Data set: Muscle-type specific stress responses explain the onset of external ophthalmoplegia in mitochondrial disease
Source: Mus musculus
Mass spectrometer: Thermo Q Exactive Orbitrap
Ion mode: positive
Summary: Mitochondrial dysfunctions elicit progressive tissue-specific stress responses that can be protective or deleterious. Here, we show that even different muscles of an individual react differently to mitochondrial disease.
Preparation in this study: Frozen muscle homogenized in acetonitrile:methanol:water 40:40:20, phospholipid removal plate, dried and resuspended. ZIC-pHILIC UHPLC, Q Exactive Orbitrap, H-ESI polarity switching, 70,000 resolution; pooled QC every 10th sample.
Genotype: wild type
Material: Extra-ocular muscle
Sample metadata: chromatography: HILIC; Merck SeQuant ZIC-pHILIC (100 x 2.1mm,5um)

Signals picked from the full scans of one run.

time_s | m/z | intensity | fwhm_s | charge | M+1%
436 | 217.118 | 1.3e5 | 14 | - | -
436 | 200.165 | 1.0e5 | 7 | - | -
437 | 308.181 | 6.5e5 | 14 | - | -
437 | 276.155 | 5.3e5 | 13 | - | -
437 | 173.128 | 3.4e5 | 17 | - | -
437 | 313.176 | 9.7e4 | 10 | - | -
437 | 172.133 | 9.2e4 | 8 | - | -
439 | 145.061 | 1.9e6 | 13 | 1 | 7
439 | 162.076 | 1.4e6 | 17 | - | -
439 | 84.044 | 7.3e5 | 16 | - | -
439 | 370.233 | 5.3e5 | 15 | - | -
439 | 269.144 | 3.6e5 | 19 | - | -
439 | 146.980 | 3.2e5 | 13 | - | -
439 | 320.181 | 2.4e5 | 9 | - | -
439 | 343.189 | 2.3e5 | 15 | - | -
439 | 100.112 | 1.8e5 | 10 | - | -
439 | 148.060 | 1.8e5 | 24 | - | -
439 | 490.197 | 1.7e5 | 8 | - | -
439 | 197.113 | 1.4e5 | 6 | - | -
439 | 118.090 | 1.4e5 | 19 | - | -
439 | 171.076 | 1.4e5 | 8 | - | -
439 | 56.013 | 1.3e5 | 14 | - | -
440 | 58.065 | 1.2e6 | 7 | - | -
440 | 165.076 | 2.5e5 | 14 | - | -
440 | 118.082 | 2.1e5 | 13 | - | -
440 | 266.151 | 2.0e5 | 16 | - | -
440 | 269.137 | 9.7e4 | 9 | - | -
441 | 200.238 | 3.2e5 | 29 | - | -
441 | 133.099 | 2.6e5 | 16 | - | -
441 | 222.112 | 2.5e5 | 12 | - | -
441 | 234.133 | 1.7e5 | 16 | - | -
441 | 263.196 | 1.7e5 | 14 | - | -
442 | 189.087 | 1.8e6 | 16 | 1 | 7
442 | 329.005 | 3.8e5 | 24 | - | -
442 | 204.087 | 1.8e5 | 15 | - | -
442 | 240.142 | 1.7e5 | 9 | - | -
443 | 130.050 | 7.6e5 | 19 | - | -
443 | 172.060 | 2.4e5 | 13 | - | -
443 | 160.097 | 1.7e5 | 7 | - | -
444 | 120.102 | 1.2e6 | 16 | - | -
444 | 59.073 | 1.1e6 | 13 | - | -
444 | 209.153 | 1.9e5 | 15 | - | -
444 | 59.072 | 1.7e5 | 15 | - | -
446 | 82.053 | 1.2e6 | 91 | - | -
446 | 209.092 | 3.1e5 | 17 | - | -
446 | 204.079 | 3.0e5 | 10 | - | -
446 | 140.143 | 1.8e5 | 16 | - | -
446 | 89.071 | 1.6e5 | 26 | - | -
446 | 167.107 | 1.5e5 | 10 | - | -
446 | 331.002 | 1.3e5 | 21 | - | -
447 | 104.107 | 5.3e5 | 15 | - | -
447 | 86.060 | 3.4e5 | 28 | - | -
447 | 114.091 | 2.2e5 | 20 | - | -
447 | 95.060 | 1.3e5 | 22 | - | -
448 | 156.138 | 1.4e6 | 21 | - | -
448 | 102.091 | 7.8e5 | 9 | - | -
448 | 106.086 | 2.1e5 | 21 | - | -
449 | 151.096 | 3.9e5 | 30 | - | -
450 | 204.044 | 1.4e6 | 14 | - | -
450 | 58.064 | 5.0e5 | 22 | - | -
450 | 204.088 | 4.5e5 | 10 | - | -
451 | 203.816 | 3.7e5 | 6 | - | -
452 | 205.116 | 7.5e5 | 23 | - | -
452 | 204.154 | 6.6e5 | 15 | - | -
452 | 86.031 | 2.5e5 | 13 | - | -
454 | 59.073 | 1.7e6 | 10 | - | -
454 | 60.081 | 7.1e5 | 17 | - | -
454 | 60.080 | 2.6e5 | 15 | - | -
455 | 100.112 | 6.9e5 | 20 | - | -
455 | 203.890 | 5.1e5 | 17 | - | -
455 | 128.070 | 3.9e5 | 21 | - | -
456 | 102.091 | 8.9e5 | 19 | - | -
456 | 149.117 | 3.6e5 | 52 | - | -
456 | 204.355 | 3.2e5 | 28 | - | -
457 | 204.045 | 2.0e6 | 9 | - | -
457 | 204.104 | 1.2e6 | 19 | - | -
457 | 145.050 | 1.1e6 | 27 | - | -
457 | 203.813 | 7.3e5 | 13 | - | -
457 | 407.238 | 4.2e5 | 12 | - | -
457 | 85.026 | 3.2e5 | 21 | - | -
457 | 91.667 | 1.7e5 | 13 | - | -
458 | 204.093 | 1.6e6 | 13 | - | -
458 | 204.142 | 1.4e6 | 10 | - | -
458 | 204.101 | 1.2e6 | 10 | 3 | 54
458 | 118.082 | 8.0e5 | 6 | - | -
458 | 184.064 | 4.1e5 | 21 | - | -
458 | 162.112 | 3.0e5 | 28 | - | -
458 | 60.058 | 2.8e5 | 28 | - | -
459 | 204.203 | 1.3e6 | 10 | - | -
462 | 315.158 | 2.6e5 | 7 | - | -
463 | 395.153 | 8.0e5 | 23 | - | -
463 | 217.107 | 3.4e5 | 15 | - | -
463 | 84.064 | 2.5e5 | 10 | - | -
464 | 174.149 | 5.7e5 | 14 | - | -
464 | 84.081 | 2.6e5 | 44 | - | -
465 | 204.154 | 7.6e5 | 13 | - | -
465 | 137.039 | 4.4e5 | 14 | - | -
465 | 112.051 | 3.3e5 | 12 | - | -
465 | 205.142 | 2.8e5 | 21 | - | -
466 | 118.077 | 5.6e5 | 22 | - | -
